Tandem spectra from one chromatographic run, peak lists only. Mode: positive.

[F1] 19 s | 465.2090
Peak m/z|RelativeIntensity
304.1417|1.00
165.0558|0.88
136.0770|0.80
182.0819|0.51
303.1563|0.42
123.0452|0.19
152.0583|0.18
147.0460|0.14
305.1430|0.12
119.0510|0.11

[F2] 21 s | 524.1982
Peak m/z|RelativeIntensity
165.0562|1.00
182.0828|0.87
136.0772|0.80
123.0457|0.14
166.0596|0.13
147.0464|0.11
137.0803|0.08
183.0865|0.08
119.0506|0.07

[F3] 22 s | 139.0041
Peak m/z|RelativeIntensity
103.0555|1.00
68.9982|0.85
91.0552|0.69
77.0394|0.56
121.0667|0.50
137.0480|0.28
119.0373|0.25
94.0428|0.24
110.0363|0.24
105.0473|0.22

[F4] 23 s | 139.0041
Peak m/z|RelativeIntensity
68.9982|1.00
103.0557|0.67
121.0662|0.36
91.0557|0.33
94.0429|0.28
105.0449|0.21
110.0362|0.20
137.0467|0.18
95.0489|0.16
77.0405|0.15

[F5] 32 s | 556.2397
Peak m/z|RelativeIntensity
166.0878|1.00
120.0823|0.90
121.0859|0.10
167.0910|0.09
211.0982|0.07
149.0610|0.06
181.0883|0.05
131.0511|0.05

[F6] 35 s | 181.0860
Peak m/z|RelativeIntensity
136.0410|1.00
164.0352|0.19
108.0472|0.14
81.0351|0.13
123.0820|0.10
109.0314|0.10
91.0556|0.06
127.0434|0.05

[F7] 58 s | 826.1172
Peak m/z|RelativeIntensity
622.0292|1.00
188.0723|0.33
623.0327|0.14
205.0988|0.12
189.0760|0.03

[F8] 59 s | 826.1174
Peak m/z|RelativeIntensity
622.0287|1.00
188.0721|0.38
623.0323|0.15
205.0988|0.14
189.0753|0.05

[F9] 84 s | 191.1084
Peak m/z|RelativeIntensity
162.0563|1.00
144.0459|0.90
116.0510|0.26
89.0388|0.13
107.0503|0.12
163.0594|0.12
145.0491|0.10
135.0458|0.06
83.0485|0.06
121.0659|0.05

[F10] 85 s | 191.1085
Peak m/z|RelativeIntensity
162.0565|1.00
144.0465|0.55
116.0507|0.43
163.0592|0.09
89.0404|0.09
145.0493|0.08
105.0715|0.04
134.0623|0.04
95.0514|0.04
149.0977|0.04

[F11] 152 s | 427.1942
Peak m/z|RelativeIntensity
427.1937|1.00
353.1610|0.10
247.1296|0.09
177.0561|0.08
134.0594|0.05
117.0351|0.04
145.0296|0.04
265.1480|0.03
424.6790|0.03

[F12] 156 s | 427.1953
Peak m/z|RelativeIntensity
427.1953|1.00
177.0566|0.14
353.1575|0.11
145.0295|0.04
247.1330|0.03
425.0785|0.02
269.0330|0.02

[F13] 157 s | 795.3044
Peak m/z|RelativeIntensity
427.1945|1.00
428.1976|0.20
429.2059|0.14
177.0552|0.07
425.1779|0.05
391.1003|0.04

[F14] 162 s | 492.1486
Peak m/z|RelativeIntensity
492.1465|1.00
177.0590|0.17
205.0518|0.12
360.1060|0.07
148.0415|0.06
266.0764|0.05
249.0804|0.05
333.0727|0.04
206.0531|0.04

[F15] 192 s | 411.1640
Peak m/z|RelativeIntensity
411.1632|1.00
409.1850|0.21
203.0529|0.05
197.0819|0.03
137.0573|0.03
129.1032|0.03
241.1047|0.02
184.1027|0.02
409.1101|0.02
136.0768|0.02

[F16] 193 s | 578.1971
Peak m/z|RelativeIntensity
203.0837|1.00
342.1454|0.93
157.0776|0.46
325.1219|0.40
352.0988|0.34
138.0567|0.26
211.0981|0.24
167.0720|0.21
181.0874|0.20
193.0870|0.17

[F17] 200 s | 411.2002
Peak m/z|RelativeIntensity
411.2004|1.00
409.1852|0.15
409.1136|0.14
148.0427|0.11
136.0752|0.10
331.1018|0.08
129.1048|0.08
103.0396|0.07
145.0544|0.07
173.1367|0.06

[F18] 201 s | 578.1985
Peak m/z|RelativeIntensity
203.0834|1.00
342.1470|0.46
157.0780|0.25
325.1194|0.21
204.0865|0.14
343.1487|0.10
214.0735|0.09
150.0574|0.08
158.0804|0.06
326.1217|0.05

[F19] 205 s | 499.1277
Peak m/z|RelativeIntensity
330.1105|1.00
315.0887|0.75
383.1491|0.54
217.0877|0.52
167.0722|0.50
247.0981|0.38
343.1194|0.34
331.1159|0.27
351.1224|0.27
316.0926|0.22

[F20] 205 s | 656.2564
Peak m/z|RelativeIntensity
385.1144|1.00
207.0666|0.82
209.0813|0.62
223.0616|0.52
177.0573|0.39
175.0412|0.30
386.1194|0.30
615.2582|0.29
210.0880|0.27
367.1039|0.27

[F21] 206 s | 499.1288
Peak m/z|RelativeIntensity
315.0876|1.00
330.1118|1.00
167.0721|0.71
383.1507|0.53
331.1157|0.46
177.0554|0.37
316.0891|0.28
217.0865|0.28
247.0995|0.27
351.1233|0.26

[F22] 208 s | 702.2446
Peak m/z|RelativeIntensity
209.0822|1.00
181.0883|0.55
149.0625|0.17
210.0862|0.14
193.0886|0.11
145.0498|0.11
177.0567|0.09
223.0457|0.09
182.0913|0.07
371.1377|0.05

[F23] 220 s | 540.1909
Peak m/z|RelativeIntensity
209.0827|1.00
149.0612|0.56
177.0563|0.52
181.0880|0.42
153.0923|0.20
121.0665|0.16
210.0861|0.13
223.0438|0.10
178.0601|0.07
125.0610|0.07

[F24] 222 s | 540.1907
Peak m/z|RelativeIntensity
209.0826|1.00
149.0615|0.51
177.0563|0.46
181.0873|0.35
153.0921|0.18
210.0857|0.14
121.0664|0.13
223.0442|0.08
125.0614|0.06
178.0600|0.06

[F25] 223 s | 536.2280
Peak m/z|RelativeIntensity
209.0827|1.00
149.0614|0.71
177.0565|0.60
181.0877|0.44
211.1342|0.34
153.0935|0.22
179.0510|0.17
121.0662|0.16
193.1244|0.11
223.0441|0.11

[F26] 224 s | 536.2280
Peak m/z|RelativeIntensity
211.1344|1.00
209.0820|0.56
193.1234|0.39
179.0502|0.29
177.0565|0.29
149.0603|0.22
162.0225|0.21
181.0882|0.19
379.0840|0.16
308.0905|0.15

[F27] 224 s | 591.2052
Peak m/z|RelativeIntensity
591.2071|1.00
203.0555|0.39
232.0719|0.24
233.0780|0.17
287.0607|0.14
177.0567|0.11
201.0401|0.10
381.1330|0.09
353.0676|0.07
207.0681|0.07

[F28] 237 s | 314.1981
Peak m/z|RelativeIntensity
254.1770|1.00
314.1990|0.63
296.1844|0.13
255.1806|0.12
157.1033|0.04
70.0660|0.04
119.0888|0.04
193.1228|0.03
97.0666|0.03
236.1691|0.03

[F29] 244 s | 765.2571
Peak m/z|RelativeIntensity
765.2567|1.00
347.0967|0.53
232.0720|0.16
209.0834|0.14
345.0863|0.10
329.0861|0.08
331.0820|0.07
348.1025|0.07
140.0470|0.06
233.0783|0.06

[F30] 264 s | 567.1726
Peak m/z|RelativeIntensity
331.0844|1.00
405.1204|0.44
355.1536|0.20
332.0855|0.16
403.1023|0.13
311.1307|0.13
309.1410|0.12
177.0568|0.11
323.1502|0.11
207.0660|0.09

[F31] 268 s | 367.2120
Peak m/z|RelativeIntensity
207.0674|1.00
175.0411|0.71
367.2124|0.52
147.0481|0.21
119.0499|0.21
145.0324|0.10
208.0703|0.09
209.0782|0.09
179.0719|0.08
223.0976|0.08

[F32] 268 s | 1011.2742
Peak m/z|RelativeIntensity
331.0830|1.00
507.1164|0.30
325.1107|0.19
332.0874|0.18
963.2494|0.12
207.0688|0.11
355.1204|0.07
964.2552|0.07
177.0565|0.06
508.1246|0.06

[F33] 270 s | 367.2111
Peak m/z|RelativeIntensity
207.0669|1.00
175.0417|0.90
367.2112|0.65
147.0462|0.25
119.0513|0.17
176.0453|0.12
209.0776|0.07
305.1452|0.06
123.0465|0.06
91.0511|0.06

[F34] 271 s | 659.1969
Peak m/z|RelativeIntensity
331.0826|1.00
497.1433|0.26
332.0849|0.20
329.0680|0.11
498.1509|0.08
209.0821|0.05
85.0300|0.03
145.0522|0.03

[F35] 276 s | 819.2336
Peak m/z|RelativeIntensity
323.0929|1.00
127.0404|0.95
340.0966|0.69
109.0300|0.50
229.0736|0.43
187.0633|0.36
207.0672|0.32
169.0520|0.27
341.1023|0.24
449.1242|0.24

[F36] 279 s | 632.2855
Peak m/z|RelativeIntensity
485.2333|1.00
293.2139|0.43
179.0505|0.33
364.1956|0.31
486.2365|0.28
467.2209|0.23
308.0940|0.18
289.1806|0.16
365.1861|0.16
346.1834|0.15

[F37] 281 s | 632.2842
Peak m/z|RelativeIntensity
485.2323|1.00
364.1959|0.33
179.0507|0.28
467.2211|0.27
486.2382|0.26
557.2537|0.22
293.2122|0.20
289.1819|0.20
357.1505|0.19
162.0237|0.19

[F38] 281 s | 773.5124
Peak m/z|RelativeIntensity
773.5127|1.00
331.0842|0.49
329.0690|0.22
207.0658|0.18
332.0888|0.12
157.0993|0.12
543.3195|0.12
177.0570|0.11
185.1305|0.10
438.2708|0.10

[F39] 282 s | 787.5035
Peak m/z|RelativeIntensity
787.5011|1.00
207.0659|0.11
86.0985|0.05
284.1688|0.05
256.1285|0.04
167.0732|0.04
369.1205|0.04
177.0574|0.04
231.2110|0.04
605.1271|0.04

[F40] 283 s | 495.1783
Peak m/z|RelativeIntensity
130.0666|1.00
131.0707|0.15
251.1243|0.13
331.0871|0.08
123.0396|0.07
97.0691|0.07
109.1018|0.07
193.0862|0.07
121.1030|0.06
379.0955|0.06

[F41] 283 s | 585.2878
Peak m/z|RelativeIntensity
585.2891|1.00
558.0208|0.18
583.2808|0.16
347.0959|0.11
355.1540|0.11
195.1015|0.08
341.1613|0.07
311.1338|0.07
145.0541|0.07
334.2939|0.07

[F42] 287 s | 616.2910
Peak m/z|RelativeIntensity
451.2286|1.00
540.0062|0.92
291.1974|0.58
297.1701|0.38
477.9948|0.32
455.9868|0.32
558.0172|0.31
452.2354|0.25
273.1872|0.23
469.2405|0.22

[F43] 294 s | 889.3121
Peak m/z|RelativeIntensity
331.0826|1.00
507.1154|0.35
332.0860|0.17
508.1188|0.09
871.3016|0.05
207.0676|0.04
889.3100|0.04
205.1619|0.03

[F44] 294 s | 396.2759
Peak m/z|RelativeIntensity
254.1756|1.00
396.2757|0.94
180.1395|0.55
255.1779|0.15
181.1411|0.11
256.1939|0.09
107.0880|0.08
152.1429|0.08
291.1920|0.07
151.1131|0.07

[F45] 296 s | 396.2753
Peak m/z|RelativeIntensity
180.1398|1.00
396.2747|0.73
209.0780|0.23
254.1784|0.22
308.1852|0.15
181.1445|0.10
182.1572|0.10
136.0788|0.08
123.0848|0.08
152.1460|0.07

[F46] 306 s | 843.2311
Peak m/z|RelativeIntensity
843.2285|1.00
343.0796|0.21
537.1405|0.14
177.0566|0.11
329.0865|0.06
344.0834|0.06
538.1434|0.05
555.1476|0.04
178.0588|0.03
304.0918|0.02

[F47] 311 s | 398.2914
Peak m/z|RelativeIntensity
182.1558|1.00
398.2915|0.54
183.1604|0.16
209.0793|0.04
184.1688|0.03

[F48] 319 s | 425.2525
Peak m/z|RelativeIntensity
425.2525|1.00
338.2732|0.11
237.1087|0.10
224.1641|0.08
270.2048|0.07
209.0772|0.06
423.2354|0.06
135.0822|0.04
264.1063|0.04
255.0910|0.04

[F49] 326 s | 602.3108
Peak m/z|RelativeIntensity
455.2584|1.00
272.1211|0.37
456.2619|0.28
277.2176|0.19
170.1015|0.18
352.2321|0.14
273.1248|0.12
209.1555|0.12
527.2792|0.08
457.2621|0.08

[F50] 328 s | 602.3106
Peak m/z|RelativeIntensity
455.2581|1.00
456.2610|0.30
344.1419|0.18
242.1230|0.15
352.2322|0.15
277.2173|0.13
527.2788|0.09
295.2279|0.09
457.2585|0.08
345.1456|0.07

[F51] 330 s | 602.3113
Peak m/z|RelativeIntensity
455.2587|1.00
344.1418|0.33
456.2621|0.30
242.1231|0.26
277.2187|0.14
352.2321|0.14
527.2797|0.10
345.1473|0.09
457.2595|0.09
295.2286|0.08

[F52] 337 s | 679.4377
Peak m/z|RelativeIntensity
351.2165|1.00
352.2195|0.25
353.2298|0.21
349.2000|0.09
333.2071|0.04
354.2362|0.03
261.2227|0.03
385.1930|0.03

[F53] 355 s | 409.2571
Peak m/z|RelativeIntensity
409.2564|1.00
407.2408|0.12
373.1985|0.09
351.2162|0.07
123.0470|0.06
123.0811|0.05
118.0877|0.05
189.0898|0.05
351.1794|0.05
369.1939|0.04

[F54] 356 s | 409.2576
Peak m/z|RelativeIntensity
409.2567|1.00
407.2383|0.32
193.0867|0.07
123.0430|0.07
237.1078|0.06
351.1830|0.06
375.2130|0.05
349.1725|0.05
367.1773|0.04
373.1931|0.04

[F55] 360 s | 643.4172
Peak m/z|RelativeIntensity
333.2051|1.00
334.2070|0.21
335.2223|0.11
137.0582|0.07
197.0791|0.06
209.0803|0.05
349.1754|0.04
123.0426|0.04
331.1875|0.04
351.2098|0.04

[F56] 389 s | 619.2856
Peak m/z|RelativeIntensity
540.0067|1.00
477.9905|0.37
558.0174|0.36
393.9721|0.21
475.9948|0.21
455.9895|0.19
415.9746|0.14
413.9791|0.12
331.9551|0.09
541.0101|0.09

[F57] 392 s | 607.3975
Peak m/z|RelativeIntensity
315.1947|1.00
335.2213|0.48
295.1171|0.40
316.1964|0.31
295.1527|0.17
336.2243|0.17
123.0432|0.12
275.2006|0.11
293.1393|0.09
293.1729|0.08

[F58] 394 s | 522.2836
Peak m/z|RelativeIntensity
337.2766|1.00
338.2770|0.38
335.2212|0.30
95.0866|0.12
123.0419|0.10
369.1943|0.09
237.1102|0.09
336.2241|0.08
251.1285|0.07
193.0853|0.07

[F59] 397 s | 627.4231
Peak m/z|RelativeIntensity
335.2211|1.00
315.1952|0.64
295.2282|0.57
277.2184|0.52
336.2244|0.19
624.0326|0.17
316.1989|0.14
296.2321|0.13
278.2230|0.11
249.2246|0.08

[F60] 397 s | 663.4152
Peak m/z|RelativeIntensity
369.1971|1.00
351.1870|0.49
335.2213|0.34
663.4144|0.27
387.2073|0.24
370.1990|0.22
352.1896|0.11
349.2012|0.09
336.2238|0.07
353.1593|0.05

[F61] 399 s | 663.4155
Peak m/z|RelativeIntensity
369.1973|1.00
351.1854|0.41
335.2199|0.29
663.4098|0.19
387.2076|0.18
370.2014|0.17
352.1888|0.10
349.2011|0.10
353.1583|0.09
333.1727|0.07

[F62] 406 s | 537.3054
Peak m/z|RelativeIntensity
537.3028|1.00
235.1313|0.12
123.0432|0.12
181.0878|0.12
209.0794|0.11
367.1795|0.11
193.0864|0.09
97.0648|0.08
307.1482|0.08
251.1286|0.08

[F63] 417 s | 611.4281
Peak m/z|RelativeIntensity
317.2104|1.00
318.2137|0.21
123.0433|0.17
209.0801|0.14
309.1357|0.13
315.1957|0.12
323.1489|0.12
181.0882|0.11
319.2255|0.10
253.1080|0.10

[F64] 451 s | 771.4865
Peak m/z|RelativeIntensity
771.4875|1.00
137.0580|0.07
123.0427|0.06
209.0781|0.05
211.0930|0.04
253.1062|0.04
207.1003|0.03
251.1288|0.03
397.1830|0.03
421.2247|0.03

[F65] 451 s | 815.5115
Peak m/z|RelativeIntensity
815.5116|1.00
123.0418|0.09
209.0805|0.06
193.0865|0.05
197.0824|0.04
401.1747|0.04
211.0962|0.04
195.1037|0.04
385.1788|0.03
253.1046|0.03

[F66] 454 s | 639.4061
Peak m/z|RelativeIntensity
639.4076|1.00
123.0432|0.14
137.0595|0.08
323.1473|0.06
237.1120|0.06
337.1594|0.05
209.0813|0.05
295.1157|0.05
251.1298|0.05
341.1588|0.04

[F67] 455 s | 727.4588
Peak m/z|RelativeIntensity
727.4622|1.00
209.0815|0.14
123.0431|0.14
197.0781|0.13
137.0609|0.13
267.1209|0.12
181.0845|0.09
211.0952|0.08
311.1500|0.07
385.1820|0.06

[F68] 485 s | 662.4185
Peak m/z|RelativeIntensity
662.4178|1.00
589.3587|0.44
476.2752|0.15
590.3610|0.11
462.2581|0.09
222.1122|0.06
548.3351|0.06
349.2137|0.04
534.3123|0.04
377.2071|0.03

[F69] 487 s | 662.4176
Peak m/z|RelativeIntensity
662.4178|1.00
589.3594|0.45
590.3603|0.14
476.2746|0.13
462.2608|0.09
548.3348|0.06
534.3193|0.04
477.2780|0.04
591.3670|0.04
222.1121|0.04

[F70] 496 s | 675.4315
Peak m/z|RelativeIntensity
675.4296|1.00
603.3746|0.16
575.5036|0.13
197.0807|0.07
123.0423|0.06
137.0588|0.06
604.3750|0.05
576.5030|0.05
476.2803|0.05
490.2920|0.04

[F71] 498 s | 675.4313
Peak m/z|RelativeIntensity
675.4289|1.00
575.5039|0.24
603.3696|0.16
123.0426|0.08
576.5090|0.07
137.0594|0.07
197.0790|0.06
562.3415|0.05
179.0691|0.05
209.0775|0.05

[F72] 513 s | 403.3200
Peak m/z|RelativeIntensity
403.3206|1.00
139.0763|0.14
123.0437|0.12
97.0662|0.12
197.0827|0.09
255.1236|0.09
171.1405|0.08
107.0875|0.08
135.1179|0.08
137.0594|0.07

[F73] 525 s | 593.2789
Peak m/z|RelativeIntensity
593.2762|1.00
123.0434|0.18
533.2509|0.16
197.0812|0.15
209.0793|0.13
323.1460|0.11
237.1115|0.10
293.1366|0.09
235.1326|0.09
193.0853|0.08

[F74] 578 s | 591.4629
Peak m/z|RelativeIntensity
293.2120|1.00
195.1404|0.42
197.0793|0.35
155.1089|0.33
123.0425|0.33
151.1130|0.32
181.0856|0.24
209.0836|0.22
137.0591|0.21
237.1104|0.20

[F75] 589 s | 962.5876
Peak m/z|RelativeIntensity
962.5883|1.00
681.3424|0.11
683.3640|0.06
123.0422|0.04
682.3430|0.04
197.0798|0.03
237.1094|0.03
137.0576|0.03
575.5032|0.02
684.3626|0.02

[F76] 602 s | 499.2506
Peak m/z|RelativeIntensity
123.0427|1.00
237.1113|0.59
137.0588|0.41
179.0705|0.38
181.0844|0.36
123.0811|0.34
499.2569|0.30
209.0816|0.28
235.1327|0.27
293.1382|0.25

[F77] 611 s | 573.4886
Peak m/z|RelativeIntensity
573.4868|1.00
123.0426|0.89
275.2020|0.61
197.0802|0.54
137.0575|0.48
237.1096|0.46
571.4697|0.44
209.0802|0.41
311.1472|0.38
329.1551|0.34

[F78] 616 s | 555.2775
Peak m/z|RelativeIntensity
237.1112|1.00
197.0813|0.75
123.0425|0.74
137.0592|0.71
311.1484|0.57
295.1541|0.56
209.0795|0.52
193.0854|0.52
223.0964|0.46
195.1013|0.41

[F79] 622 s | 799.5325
Peak m/z|RelativeIntensity
799.5331|1.00
521.3127|0.12
519.2953|0.10
123.0432|0.09
197.0818|0.08
137.0597|0.06
237.1122|0.06
211.0943|0.06
181.0844|0.05
251.1281|0.05

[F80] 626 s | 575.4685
Peak m/z|RelativeIntensity
295.2281|1.00
277.2177|0.78
137.0976|0.18
296.2306|0.17
278.2211|0.16
121.1031|0.12
151.1141|0.09
249.2230|0.09
573.4897|0.08
109.1027|0.08

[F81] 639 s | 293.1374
Peak m/z|RelativeIntensity
237.1119|1.00
179.0695|0.89
235.0965|0.47
123.0820|0.24
235.1317|0.19
293.1365|0.17
291.1608|0.15
123.0406|0.14
137.0605|0.13
195.1010|0.13

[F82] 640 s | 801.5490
Peak m/z|RelativeIntensity
801.5483|1.00
521.3093|0.22
123.0432|0.06
237.1121|0.06
522.3115|0.06
137.0595|0.06
181.0840|0.05
197.0805|0.05
209.0802|0.04
253.1065|0.04

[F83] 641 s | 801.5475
Peak m/z|RelativeIntensity
801.5468|1.00
521.3107|0.16
137.0587|0.16
123.0433|0.13
211.0960|0.10
209.0815|0.10
237.1100|0.09
253.1049|0.09
197.0803|0.09
369.1895|0.08

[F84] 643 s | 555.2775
Peak m/z|RelativeIntensity
123.0434|1.00
237.1115|0.54
197.0804|0.49
295.1177|0.46
181.0857|0.43
311.1475|0.43
137.0583|0.42
296.2307|0.38
295.1529|0.36
123.0819|0.35

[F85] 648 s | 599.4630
Peak m/z|RelativeIntensity
599.4652|1.00
123.0427|0.19
317.2096|0.18
329.1587|0.13
209.0792|0.12
295.1528|0.12
137.0582|0.12
341.1574|0.11
237.1115|0.10
195.1012|0.10

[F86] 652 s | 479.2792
Peak m/z|RelativeIntensity
479.2821|1.00
224.1201|0.37
225.1260|0.30
422.2114|0.18
123.0430|0.13
237.1098|0.13
181.0877|0.12
226.1329|0.10
91.0561|0.10
254.1539|0.10

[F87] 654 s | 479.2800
Peak m/z|RelativeIntensity
479.2806|1.00
224.1198|0.36
225.1264|0.34
422.2114|0.24
91.0561|0.16
421.2028|0.13
123.0422|0.13
181.0865|0.11
254.1546|0.10
237.1104|0.10

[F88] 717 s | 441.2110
Peak m/z|RelativeIntensity
123.0434|1.00
237.1118|0.90
179.0690|0.48
195.0991|0.43
193.0848|0.40
181.0855|0.35
197.0795|0.34
251.1253|0.33
439.2362|0.32
209.0805|0.30

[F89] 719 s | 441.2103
Peak m/z|RelativeIntensity
123.0426|1.00
237.1104|0.71
123.0827|0.49
209.0810|0.48
193.0838|0.44
223.0959|0.42
179.0694|0.38
137.0599|0.37
251.1261|0.36
197.0796|0.34

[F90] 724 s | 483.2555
Peak m/z|RelativeIntensity
123.0430|1.00
237.1107|0.80
209.0786|0.48
181.0851|0.42
179.0684|0.42
137.0583|0.37
223.0966|0.30
251.1271|0.29
193.0847|0.27
295.1547|0.27

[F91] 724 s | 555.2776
Peak m/z|RelativeIntensity
123.0429|1.00
237.1115|0.74
295.1157|0.65
181.0861|0.60
137.0590|0.55
267.1266|0.53
209.0809|0.46
311.1490|0.44
251.1266|0.43
295.1536|0.41

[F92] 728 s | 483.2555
Peak m/z|RelativeIntensity
237.1107|1.00
123.0435|0.80
209.0781|0.55
137.0585|0.45
223.0970|0.45
177.0909|0.40
193.0856|0.35
181.0846|0.34
179.0706|0.33
351.1743|0.31

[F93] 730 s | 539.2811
Peak m/z|RelativeIntensity
282.2820|1.00
123.0431|0.66
237.1128|0.45
537.2576|0.36
195.1001|0.36
251.1268|0.36
209.0811|0.35
181.0850|0.28
137.0596|0.27
295.1551|0.27

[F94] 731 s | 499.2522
Peak m/z|RelativeIntensity
123.0431|1.00
237.1115|0.68
137.0582|0.60
193.0860|0.46
181.0859|0.46
179.0692|0.39
195.1017|0.39
235.1330|0.37
197.0795|0.37
251.1261|0.36

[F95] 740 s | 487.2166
Peak m/z|RelativeIntensity
123.0430|1.00
209.0799|0.89
197.0800|0.40
181.0843|0.39
223.0954|0.37
267.1212|0.33
237.1112|0.31
137.0612|0.28
195.0989|0.25
179.0705|0.25

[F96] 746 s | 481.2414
Peak m/z|RelativeIntensity
237.1118|1.00
123.0418|0.67
251.1270|0.57
295.1519|0.57
179.0694|0.52
181.0845|0.47
209.0805|0.46
479.2647|0.43
137.0583|0.40
193.0847|0.40

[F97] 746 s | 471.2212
Peak m/z|RelativeIntensity
209.0797|1.00
123.0433|0.90
197.0805|0.54
181.0848|0.37
223.0959|0.35
179.0685|0.32
137.0584|0.30
267.1234|0.25
471.2244|0.22
207.1024|0.21

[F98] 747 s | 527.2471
Peak m/z|RelativeIntensity
123.0425|1.00
209.0812|0.69
267.1221|0.48
223.0962|0.46
181.0844|0.45
237.1100|0.42
193.0849|0.40
137.0576|0.39
251.1270|0.32
195.1014|0.31

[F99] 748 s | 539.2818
Peak m/z|RelativeIntensity
123.0434|1.00
237.1104|0.82
209.0815|0.66
181.0842|0.58
295.1509|0.55
537.2554|0.49
295.1192|0.47
223.0964|0.46
251.1268|0.44
235.1325|0.43

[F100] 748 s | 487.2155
Peak m/z|RelativeIntensity
209.0796|1.00
123.0436|0.59
197.0797|0.43
181.0866|0.41
283.1158|0.40
195.1004|0.36
137.0585|0.32
223.0941|0.31
267.1196|0.27
237.1137|0.24

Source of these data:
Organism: Zea mays
Instrument: maXis
Preparation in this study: Foodomics extraction protocol for silage samples; LC-MS on a maXis QTOF instrument.
Study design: Corn silage samples were collected before and after ensiling (fermentation) for a foodomics metabolomics profile. The design supports comparing pre-fermentation and post-fermentation silage.
Run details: material: corn silage; treatment: before ensiling
Study: Corn silage samples 2017-2018
